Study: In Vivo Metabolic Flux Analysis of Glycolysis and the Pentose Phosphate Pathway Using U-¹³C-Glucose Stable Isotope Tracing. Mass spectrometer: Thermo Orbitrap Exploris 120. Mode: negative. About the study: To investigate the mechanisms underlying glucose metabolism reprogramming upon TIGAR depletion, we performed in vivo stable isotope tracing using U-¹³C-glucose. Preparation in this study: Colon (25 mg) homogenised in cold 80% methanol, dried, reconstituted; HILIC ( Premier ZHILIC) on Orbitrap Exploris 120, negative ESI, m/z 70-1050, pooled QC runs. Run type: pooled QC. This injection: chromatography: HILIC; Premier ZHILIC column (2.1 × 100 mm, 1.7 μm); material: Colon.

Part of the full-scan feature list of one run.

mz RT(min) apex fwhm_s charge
498.103 5.06 1.6e5 5 -
691.095 5.07 1.1e6 4 1
134.047 5.07 6.3e5 3 -
203.074 5.07 4.2e5 4 -
135.042 5.07 3.8e5 4 -
72.683 5.07 3.4e5 3 -
404.007 5.07 3.0e5 6 -
146.035 5.07 3.0e5 2 -
1038.155 5.07 2.9e5 3 -
133.027 5.07 2.8e5 5 -
117.021 5.07 2.7e5 4 -
250.976 5.07 2.0e5 2 -
556.093 5.07 2.0e5 2 -
286.986 5.07 2.0e5 5 -
231.099 5.07 1.8e5 5 -
92.013 5.07 1.5e5 2 -
95.025 5.07 1.3e5 3 -
93.021 5.08 1.4e6 3 -
89.024 5.08 1.0e6 5 -
1022.184 5.08 6.8e5 3 1
85.029 5.08 6.4e5 5 -
145.027 5.08 5.5e5 5 -
77.014 5.08 5.0e5 3 -
1040.182 5.08 4.1e5 2 -
424.033 5.08 2.7e5 4 -
109.016 5.08 2.0e5 4 -
161.045 5.08 1.2e6 3 -
715.101 5.08 9.0e5 3 1
538.083 5.08 6.5e5 3 1
731.074 5.08 4.8e5 3 -
413.081 5.08 4.1e5 6 -
418.001 5.08 3.5e5 3 -
99.045 5.08 3.1e5 3 -
443.986 5.08 3.0e5 3 -
523.958 5.08 2.3e5 3 -
428.059 5.09 7.6e5 3 -
134.047 5.09 7.3e5 8 -
697.103 5.09 3.6e5 3 -
713.077 5.09 3.0e5 2 -
368.038 5.09 3.0e5 4 -
